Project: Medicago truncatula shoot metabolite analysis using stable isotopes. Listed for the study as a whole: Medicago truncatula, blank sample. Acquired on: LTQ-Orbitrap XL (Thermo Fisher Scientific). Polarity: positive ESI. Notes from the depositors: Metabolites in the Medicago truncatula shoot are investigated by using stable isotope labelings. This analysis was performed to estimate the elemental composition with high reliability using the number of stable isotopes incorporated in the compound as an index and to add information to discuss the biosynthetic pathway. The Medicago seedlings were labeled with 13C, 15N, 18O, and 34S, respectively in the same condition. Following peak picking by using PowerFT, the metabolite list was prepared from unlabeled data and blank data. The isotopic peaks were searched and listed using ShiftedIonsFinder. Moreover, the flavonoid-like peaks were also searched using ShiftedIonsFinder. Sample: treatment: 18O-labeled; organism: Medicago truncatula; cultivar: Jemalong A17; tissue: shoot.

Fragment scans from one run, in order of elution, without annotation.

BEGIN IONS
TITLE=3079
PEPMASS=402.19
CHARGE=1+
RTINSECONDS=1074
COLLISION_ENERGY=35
212.11 4
213.14 3
231.18 3
239.12 2
330.95 5
339.28 2
349.02 11
356.24 2
357.21 2
358.16 2
365.15 1
366.94 100
370.19 2
371.46 2
378.99 1
381.23 4
382.25 2
383.18 6
384.85 100
391.52 3
392.54 2
393.39 2
END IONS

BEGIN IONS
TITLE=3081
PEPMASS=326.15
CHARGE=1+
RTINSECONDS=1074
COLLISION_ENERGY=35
104.94 2
127.11 3
230.95 26
232.03 2
248.95 12
266.09 1
273.11 12
274.11 1
280.14 3
290.91 100
291.93 6
297.39 1
299.25 1
307.20 2
308.27 2
309.25 2
END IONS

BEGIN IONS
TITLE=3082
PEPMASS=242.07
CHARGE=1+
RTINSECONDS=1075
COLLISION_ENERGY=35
83.96 2
196.07 3
214.23 1
224.09 100
END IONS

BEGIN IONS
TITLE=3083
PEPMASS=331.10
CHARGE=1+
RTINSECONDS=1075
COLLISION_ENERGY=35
227.11 4
245.26 7
269.22 1
271.04 5
284.98 2
287.26 100
295.36 1
307.69 1
311.23 1
313.08 6
314.15 2
315.03 4
321.50 2
END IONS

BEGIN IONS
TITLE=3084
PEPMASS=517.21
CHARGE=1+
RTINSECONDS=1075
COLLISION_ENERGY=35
174.10 9
212.21 9
272.22 11
274.12 9
288.52 3
289.20 26
305.46 4
306.11 28
324.10 3
355.37 4
356.20 8
385.30 34
467.09 3
470.85 4
481.39 4
482.15 8
484.39 5
485.30 30
497.32 6
498.43 9
499.33 55
500.18 100
END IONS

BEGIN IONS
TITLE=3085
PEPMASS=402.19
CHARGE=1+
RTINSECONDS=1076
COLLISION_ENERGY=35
212.17 7
213.14 8
231.24 3
287.23 2
313.21 3
330.70 4
339.17 4
348.94 11
356.21 6
357.21 4
358.24 3
361.14 3
364.40 3
367.01 100
371.29 3
381.22 10
382.13 20
383.27 10
384.43 61
385.11 58
392.20 2
392.97 4
END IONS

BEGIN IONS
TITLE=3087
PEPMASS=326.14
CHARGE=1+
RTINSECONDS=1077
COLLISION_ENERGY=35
104.96 3
127.02 3
231.01 27
232.15 1
248.25 2
249.15 11
266.06 2
273.11 12
280.19 2
281.16 1
290.93 100
291.99 5
297.19 1
307.19 2
308.15 2
309.29 1
END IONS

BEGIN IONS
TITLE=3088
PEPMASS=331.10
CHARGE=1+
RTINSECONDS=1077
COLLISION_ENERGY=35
127.05 1
203.20 2
227.07 3
235.12 1
245.18 6
269.31 2
271.12 4
285.16 2
287.20 100
300.39 1
313.03 8
314.49 5
315.41 1
322.31 2
END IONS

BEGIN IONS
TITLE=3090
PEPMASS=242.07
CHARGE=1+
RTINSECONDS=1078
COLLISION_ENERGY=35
84.10 2
157.11 1
196.06 4
200.34 2
201.14 2
214.34 3
219.95 1
221.23 8
224.09 100
225.15 2
227.10 2
229.93 6
232.06 2
232.95 5
END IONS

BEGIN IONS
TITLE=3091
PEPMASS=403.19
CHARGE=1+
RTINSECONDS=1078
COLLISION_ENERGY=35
166.12 7
184.13 9
194.12 4
198.22 2
204.28 2
212.13 27
213.18 1
214.25 2
319.28 1
339.14 2
343.13 1
351.26 2
356.99 1
361.94 2
363.25 9
364.66 1
365.29 3
367.11 1
371.19 2
383.16 100
384.34 4
385.22 6
END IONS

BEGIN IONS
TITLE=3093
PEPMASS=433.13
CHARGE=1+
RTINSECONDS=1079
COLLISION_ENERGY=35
127.03 100
162.93 2
205.13 2
270.38 1
289.18 5
306.56 3
307.17 13
369.12 2
387.19 8
388.23 5
389.30 2
390.22 1
413.33 2
414.34 2
415.28 3
422.42 1
423.63 1
END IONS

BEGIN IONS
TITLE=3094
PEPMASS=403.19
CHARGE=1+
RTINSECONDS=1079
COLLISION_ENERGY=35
166.14 7
184.14 9
194.16 4
198.26 1
204.15 1
212.10 26
214.16 2
319.26 1
339.22 2
343.06 1
351.05 2
363.33 8
365.29 3
371.17 1
383.08 100
384.18 3
385.23 6
END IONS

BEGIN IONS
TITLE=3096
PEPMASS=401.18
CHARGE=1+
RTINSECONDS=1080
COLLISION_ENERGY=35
166.10 13
182.09 11
184.19 8
193.09 3
194.08 8
198.19 2
202.25 2
212.18 51
239.19 2
279.33 3
319.15 2
337.17 4
349.13 3
351.05 2
354.95 5
357.33 2
363.22 22
365.24 4
369.23 2
381.18 100
382.60 18
383.25 80
END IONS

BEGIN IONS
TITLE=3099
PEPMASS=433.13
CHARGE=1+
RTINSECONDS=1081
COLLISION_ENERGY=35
127.02 100
163.11 2
205.17 2
289.14 6
307.15 13
387.21 3
388.22 1
389.29 1
413.39 1
414.31 1
415.16 2
END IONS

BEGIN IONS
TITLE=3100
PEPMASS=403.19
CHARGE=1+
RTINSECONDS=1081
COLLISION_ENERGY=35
166.14 7
184.16 9
194.11 4
198.14 1
203.97 2
212.11 25
214.24 2
319.21 2
339.21 2
351.09 2
363.28 9
365.27 3
371.21 1
383.14 100
384.22 3
385.16 5
END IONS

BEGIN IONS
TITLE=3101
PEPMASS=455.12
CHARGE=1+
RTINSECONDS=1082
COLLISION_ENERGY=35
149.04 1
185.08 8
227.21 2
267.26 7
269.20 3
293.29 1
311.11 4
329.15 100
353.17 4
393.12 18
395.21 11
436.39 1
437.27 3
END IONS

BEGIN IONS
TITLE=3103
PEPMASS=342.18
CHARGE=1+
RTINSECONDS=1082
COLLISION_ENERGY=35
117.09 10
127.08 1
162.98 66
180.12 1
279.27 2
292.05 1
296.27 2
297.18 13
301.21 1
310.14 3
312.29 3
314.20 1
322.15 4
323.50 9
324.68 100
332.64 1
333.40 2
END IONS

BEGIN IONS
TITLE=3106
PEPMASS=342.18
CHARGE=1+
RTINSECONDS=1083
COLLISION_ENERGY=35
117.06 10
127.09 2
163.00 63
180.09 2
229.31 1
296.35 2
297.25 9
310.12 2
312.24 3
322.13 3
323.70 10
324.68 100
332.59 1
333.33 1
END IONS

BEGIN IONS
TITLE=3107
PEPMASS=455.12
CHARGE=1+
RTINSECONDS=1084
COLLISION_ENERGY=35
149.09 1
185.09 9
227.12 2
267.20 7
269.11 3
293.24 2
311.21 5
329.18 100
353.21 5
393.24 19
395.21 14
435.02 1
436.12 2
437.14 4
END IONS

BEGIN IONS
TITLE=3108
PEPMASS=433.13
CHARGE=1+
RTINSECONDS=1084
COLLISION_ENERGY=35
127.02 100
128.01 49
205.14 4
254.16 5
272.24 4
290.02 4
301.93 4
307.98 11
313.18 4
352.91 6
371.23 6
375.35 4
388.65 4
389.35 9
390.39 7
411.93 4
415.34 6
416.26 20
419.21 5
424.14 6
425.14 9
425.78 4
END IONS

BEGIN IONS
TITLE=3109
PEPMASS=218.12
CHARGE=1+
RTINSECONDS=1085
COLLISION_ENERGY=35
88.01 2
123.98 10
138.08 6
144.14 62
156.16 6
158.12 14
159.06 1
162.07 1
166.06 4
169.12 5
170.14 2
171.08 6
172.13 2
176.12 1
177.00 3
186.06 100
190.18 2
198.09 58
200.05 5
201.06 8
206.15 2
209.24 2
END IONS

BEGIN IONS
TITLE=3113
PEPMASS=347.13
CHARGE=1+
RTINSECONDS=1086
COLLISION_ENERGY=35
185.06 5
203.14 7
285.18 10
301.25 100
329.22 6
330.97 1
338.03 1
END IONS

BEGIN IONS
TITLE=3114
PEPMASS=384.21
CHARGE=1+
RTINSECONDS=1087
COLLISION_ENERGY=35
121.13 5
166.95 5
169.16 10
185.15 5
186.46 4
187.17 16
204.91 100
222.27 2
321.13 4
338.35 5
343.10 3
348.93 6
352.13 6
353.18 3
361.26 3
363.43 5
364.21 13
365.64 8
366.28 16
366.93 34
374.70 6
375.63 4
END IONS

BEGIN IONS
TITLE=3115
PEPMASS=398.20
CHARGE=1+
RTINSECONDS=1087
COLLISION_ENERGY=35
163.04 13
183.12 9
195.19 6
201.09 16
213.19 9
216.93 8
218.98 37
230.97 8
241.01 6
248.58 9
249.19 42
258.98 40
277.06 14
294.37 13
295.00 100
312.81 8
362.58 6
366.19 8
380.26 15
381.08 13
388.61 6
389.49 7
END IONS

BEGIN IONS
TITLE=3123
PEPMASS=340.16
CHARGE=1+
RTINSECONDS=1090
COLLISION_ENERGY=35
231.11 1
248.95 100
250.01 2
266.19 2
293.30 1
294.27 3
295.28 2
304.06 8
304.80 20
307.23 1
310.19 1
319.09 2
319.99 1
321.18 6
322.07 4
322.80 24
324.14 2
330.02 1
331.25 1
END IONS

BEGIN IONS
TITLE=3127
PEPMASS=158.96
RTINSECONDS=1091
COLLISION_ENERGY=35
72.00 2
76.99 7
81.04 4
90.97 4
96.88 100
98.99 16
101.04 2
106.91 8
108.00 3
113.06 10
114.00 2
114.97 22
116.07 4
117.01 13
117.93 14
128.94 10
131.12 8
138.11 16
141.03 21
142.10 14
147.14 14
155.89 3
END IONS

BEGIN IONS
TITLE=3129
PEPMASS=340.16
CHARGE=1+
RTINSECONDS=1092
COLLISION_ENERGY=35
231.13 1
248.96 100
266.42 3
303.53 3
304.66 24
321.37 2
322.70 25
324.23 1
END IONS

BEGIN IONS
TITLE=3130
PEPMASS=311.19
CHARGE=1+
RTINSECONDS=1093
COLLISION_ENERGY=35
114.07 20
115.12 7
131.17 2
147.13 2
157.24 3
181.08 27
251.24 20
252.19 6
269.18 6
277.33 2
293.51 9
294.22 100
END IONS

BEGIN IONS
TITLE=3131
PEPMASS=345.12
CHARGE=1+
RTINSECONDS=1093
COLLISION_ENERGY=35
125.10 5
126.94 4
167.09 2
185.05 10
227.19 29
229.14 21
241.17 37
245.17 13
259.23 16
271.14 81
283.10 6
284.45 1
289.15 43
299.26 2
301.15 100
303.94 1
324.91 4
326.48 4
327.21 7
328.38 5
329.26 1
336.38 2
END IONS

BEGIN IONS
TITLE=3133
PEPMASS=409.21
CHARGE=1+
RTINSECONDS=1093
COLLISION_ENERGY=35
121.12 5
141.16 5
143.04 4
183.06 2
185.20 2
187.18 7
189.03 5
207.26 5
225.19 1
227.16 33
229.27 4
245.12 3
247.21 100
363.03 15
365.27 3
377.24 2
380.64 5
389.23 57
391.25 16
392.43 1
399.56 1
400.32 2
END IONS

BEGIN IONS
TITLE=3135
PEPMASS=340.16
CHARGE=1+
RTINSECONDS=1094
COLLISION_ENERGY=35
231.16 2
248.92 100
266.12 2
304.61 28
321.41 2
322.12 1
322.76 22
324.20 1
END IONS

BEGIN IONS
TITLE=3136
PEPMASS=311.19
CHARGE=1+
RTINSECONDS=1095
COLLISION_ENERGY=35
114.10 18
115.07 5
131.15 2
147.10 1
157.18 3
180.44 1
181.10 22
251.23 17
252.25 6
269.15 4
277.21 2
293.19 3
294.24 100
END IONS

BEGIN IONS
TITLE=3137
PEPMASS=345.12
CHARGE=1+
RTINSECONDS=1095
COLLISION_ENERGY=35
125.10 5
127.04 5
139.09 1
167.14 4
183.12 1
185.15 9
227.22 32
229.07 20
241.11 40
245.08 12
259.23 15
271.11 78
283.12 5
289.18 45
299.30 2
301.18 100
313.50 1
325.11 1
326.43 3
327.24 4
328.48 4
334.59 1
END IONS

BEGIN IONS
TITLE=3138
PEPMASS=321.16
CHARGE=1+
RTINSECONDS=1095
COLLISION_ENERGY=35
234.31 2
235.35 1
261.31 3
279.20 100
286.23 61
301.15 1
303.30 18
304.19 27
END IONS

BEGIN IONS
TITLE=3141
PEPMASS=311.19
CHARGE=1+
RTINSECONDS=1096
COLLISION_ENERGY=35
114.08 23
115.12 9
131.09 3
146.99 2
157.21 3
180.40 3
181.09 27
182.17 2
251.24 20
252.23 10
253.33 2
268.61 1
269.35 5
277.23 2
293.17 9
294.21 100
295.33 17
END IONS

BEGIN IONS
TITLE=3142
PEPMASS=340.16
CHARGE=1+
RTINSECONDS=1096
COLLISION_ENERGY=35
231.05 1
248.97 100
266.21 2
303.58 3
304.78 21
321.72 2
322.64 19
END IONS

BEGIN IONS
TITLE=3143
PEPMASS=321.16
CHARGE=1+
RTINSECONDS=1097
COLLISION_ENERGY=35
234.23 2
261.33 3
279.20 100
286.16 61
303.34 19
304.16 23
END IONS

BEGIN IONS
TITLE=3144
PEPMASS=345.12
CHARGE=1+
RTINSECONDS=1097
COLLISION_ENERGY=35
125.00 4
126.98 6
167.16 3
184.20 2
185.16 8
227.11 33
229.11 24
241.12 37
245.16 11
259.11 17
271.20 75
283.27 7
289.18 42
299.21 3
301.16 100
306.73 3
316.75 2
325.10 2
326.37 4
327.24 10
328.14 4
328.93 3
END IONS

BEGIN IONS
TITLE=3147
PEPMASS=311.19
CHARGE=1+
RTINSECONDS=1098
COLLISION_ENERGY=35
114.06 23
115.11 9
131.22 3
146.95 2
157.18 4
181.04 28
182.07 3
251.20 20
252.26 10
253.32 1
269.21 6
277.14 3
291.46 1
293.12 9
294.20 100
295.20 16
END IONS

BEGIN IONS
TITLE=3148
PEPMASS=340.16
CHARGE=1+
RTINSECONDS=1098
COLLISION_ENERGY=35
231.20 2
248.97 100
266.11 2
303.37 3
304.08 3
304.84 19
319.94 1
321.39 1
322.32 7
323.00 14
331.02 1
END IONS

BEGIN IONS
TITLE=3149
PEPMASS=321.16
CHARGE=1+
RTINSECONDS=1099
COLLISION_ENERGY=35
234.24 1
235.30 1
261.21 3
279.23 100
286.24 58
301.30 1
302.67 1
303.40 21
304.29 22
END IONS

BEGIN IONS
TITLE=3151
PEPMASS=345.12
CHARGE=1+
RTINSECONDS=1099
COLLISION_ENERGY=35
125.04 3
127.04 6
185.10 9
227.12 29
228.21 7
229.19 17
241.10 44
245.15 14
259.27 19
271.07 64
283.22 5
289.07 39
298.96 8
301.19 100
309.13 5
323.05 3
325.20 7
326.35 9
327.26 22
328.46 17
329.49 3
336.05 7
END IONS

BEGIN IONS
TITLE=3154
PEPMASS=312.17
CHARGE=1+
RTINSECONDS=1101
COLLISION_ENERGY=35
114.08 17
115.05 7
131.12 2
147.04 1
157.05 3
162.99 3
181.07 21
182.19 3
251.33 15
252.22 9
253.21 1
269.28 4
270.29 1
277.29 2
284.13 1
294.27 100
295.06 62
296.12 1
END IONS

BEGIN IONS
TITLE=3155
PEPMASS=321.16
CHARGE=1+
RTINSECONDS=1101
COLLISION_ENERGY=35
171.24 1
234.23 2
235.26 1
261.20 3
275.02 2
279.23 100
286.16 63
292.91 2
301.17 6
303.18 21
304.19 33
311.78 1
END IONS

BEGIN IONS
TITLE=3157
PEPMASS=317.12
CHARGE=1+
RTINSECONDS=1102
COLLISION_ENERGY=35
143.04 2
155.13 42
185.12 100
203.08 43
205.00 1
212.12 2
214.25 1
216.36 1
253.76 1
256.29 2
259.16 2
271.21 3
273.31 3
275.87 1
281.38 1
282.28 1
287.33 2
293.89 1
297.14 4
299.09 15
300.16 5
307.13 1
END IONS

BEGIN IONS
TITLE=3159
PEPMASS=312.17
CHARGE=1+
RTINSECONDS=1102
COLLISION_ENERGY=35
114.15 3
115.14 1
133.06 1
145.09 1
163.02 5
181.12 3
251.25 3
252.28 1
258.91 2
293.46 3
294.33 26
294.99 100
END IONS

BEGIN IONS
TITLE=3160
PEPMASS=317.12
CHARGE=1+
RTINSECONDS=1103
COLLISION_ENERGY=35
143.06 1
155.14 45
185.04 100
203.05 44
213.13 1
230.96 1
259.30 1
271.22 2
272.37 1
273.25 1
276.07 2
297.27 3
299.02 12
300.11 6
307.75 2
END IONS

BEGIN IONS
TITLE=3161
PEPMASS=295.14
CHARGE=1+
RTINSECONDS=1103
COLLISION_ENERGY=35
85.08 3
96.99 3
104.94 3
109.01 2
120.10 23
127.09 10
133.00 12
144.98 31
162.94 60
166.12 100
223.65 9
231.00 3
232.14 2
249.27 4
250.38 2
251.20 3
258.87 12
261.70 4
276.55 5
277.22 9
278.15 11
285.23 3
END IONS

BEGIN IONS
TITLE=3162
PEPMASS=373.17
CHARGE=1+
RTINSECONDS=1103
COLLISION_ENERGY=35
147.07 1
164.13 10
167.19 2
180.16 1
182.06 100
183.18 1
184.08 2
212.06 2
259.31 1
283.11 2
321.15 8
327.24 2
329.20 3
340.47 22
341.13 97
352.48 1
353.12 12
354.42 1
355.32 5
356.25 1
364.09 2
END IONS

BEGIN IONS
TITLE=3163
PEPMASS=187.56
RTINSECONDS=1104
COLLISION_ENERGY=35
88.04 2
96.94 2
115.03 4
124.97 3
142.87 3
144.10 1
145.98 19
163.95 2
167.16 75
169.12 3
170.16 2
175.94 100
184.78 1
END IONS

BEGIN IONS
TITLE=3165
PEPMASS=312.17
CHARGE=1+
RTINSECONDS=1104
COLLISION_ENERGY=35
114.18 1
132.98 1
162.99 6
181.15 1
258.92 1
294.07 12
294.88 100
END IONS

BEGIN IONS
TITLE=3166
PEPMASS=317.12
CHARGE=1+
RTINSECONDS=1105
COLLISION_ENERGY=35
155.18 45
185.09 100
203.10 45
205.12 2
213.32 1
231.02 3
259.08 1
270.53 1
271.43 2
288.77 1
299.07 13
300.17 6
305.23 1
END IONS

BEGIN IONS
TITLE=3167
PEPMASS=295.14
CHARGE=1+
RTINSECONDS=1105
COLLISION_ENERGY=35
84.99 3
97.07 3
109.06 2
120.14 20
127.10 6
133.00 8
144.98 20
150.16 4
162.94 41
166.09 100
223.73 5
232.14 2
235.13 2
237.28 2
249.13 3
251.17 3
254.29 2
258.06 2
259.06 8
276.48 4
277.21 12
278.15 11
END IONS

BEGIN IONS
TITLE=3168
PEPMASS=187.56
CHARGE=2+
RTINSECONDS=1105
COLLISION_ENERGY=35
87.97 2
96.98 3
114.99 4
124.94 4
127.07 1
128.91 1
143.00 4
144.08 2
145.91 24
164.00 2
167.03 73
169.02 5
170.04 2
175.94 100
184.72 2
187.51 2
END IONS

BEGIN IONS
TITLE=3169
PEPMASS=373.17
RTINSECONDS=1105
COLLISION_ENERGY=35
147.18 1
164.02 6
167.17 2
172.07 1
180.04 1
182.06 64
212.12 1
258.99 1
260.14 1
309.51 2
321.27 4
327.06 2
329.16 4
341.00 100
350.86 1
353.12 13
354.62 3
355.31 6
356.23 4
357.31 3
363.15 1
364.30 2
END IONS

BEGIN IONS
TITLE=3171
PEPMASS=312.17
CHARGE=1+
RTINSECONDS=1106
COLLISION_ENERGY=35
114.08 1
145.11 2
163.00 5
181.18 2
251.21 1
265.22 1
271.03 1
277.13 1
292.71 2
293.52 4
294.33 16
294.93 100
296.06 2
303.62 1
END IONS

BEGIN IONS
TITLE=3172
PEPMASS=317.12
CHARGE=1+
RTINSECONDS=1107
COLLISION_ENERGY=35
143.01 2
155.05 48
184.98 100
187.63 2
203.17 39
205.06 3
231.25 3
257.32 2
270.52 2
271.26 3
273.29 5
276.07 5
279.43 2
281.33 2
287.24 2
296.27 2
297.26 5
299.10 22
300.14 4
301.10 5
307.33 2
308.17 3
END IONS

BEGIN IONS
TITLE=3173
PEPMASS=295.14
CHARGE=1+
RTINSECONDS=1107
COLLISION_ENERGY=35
120.11 25
127.08 6
132.91 9
144.99 20
150.10 17
162.93 36
166.07 100
223.60 5
245.35 3
249.07 4
251.18 2
254.16 6
258.90 7
261.73 3
265.22 2
274.60 3
276.24 4
277.14 19
278.21 11
279.40 3
280.40 3
286.06 4
END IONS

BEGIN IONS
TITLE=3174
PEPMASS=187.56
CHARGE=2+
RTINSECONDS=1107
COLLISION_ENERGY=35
88.00 6
96.95 7
109.10 2
114.95 12
121.18 2
124.93 11
127.03 3
129.02 3
140.96 3
142.07 2
143.01 10
144.02 5
145.39 4
146.02 56
146.91 2
158.98 2
163.90 6
167.11 84
169.04 14
170.07 6
175.91 100
187.46 3
END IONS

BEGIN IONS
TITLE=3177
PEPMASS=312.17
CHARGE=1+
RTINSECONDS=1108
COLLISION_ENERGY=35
114.09 2
163.05 5
168.09 1
181.15 2
251.23 2
259.10 1
265.29 2
266.16 1
267.20 3
269.31 1
270.36 2
271.09 3
283.20 1
284.17 2
288.90 1
291.08 2
292.23 2
293.39 10
294.80 100
296.12 3
302.36 2
303.09 1
END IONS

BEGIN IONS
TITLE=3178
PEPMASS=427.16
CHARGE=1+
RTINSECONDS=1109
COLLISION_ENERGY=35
150.18 5
282.07 3
295.13 100
306.27 1
381.00 1
382.62 1
383.33 2
407.24 1
408.46 3
409.27 6
END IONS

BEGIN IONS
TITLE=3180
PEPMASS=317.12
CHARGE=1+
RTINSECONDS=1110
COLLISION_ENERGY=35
155.17 40
185.15 96
203.06 42
205.13 20
231.00 24
257.19 12
271.24 17
273.18 18
275.36 9
276.03 13
280.05 9
281.11 12
286.31 18
287.28 10
289.31 14
296.14 7
297.17 29
299.04 100
300.13 8
301.10 13
306.99 7
307.98 15
END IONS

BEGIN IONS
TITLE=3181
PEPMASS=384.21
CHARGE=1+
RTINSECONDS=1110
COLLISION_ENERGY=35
177.17 5
185.02 5
204.96 25
210.35 5
284.84 6
312.34 6
321.14 7
338.05 11
339.38 9
340.34 5
342.98 9
347.13 5
348.28 12
349.14 25
352.23 16
360.87 6
364.20 12
365.47 7
366.16 51
366.93 100
373.73 13
374.92 15
END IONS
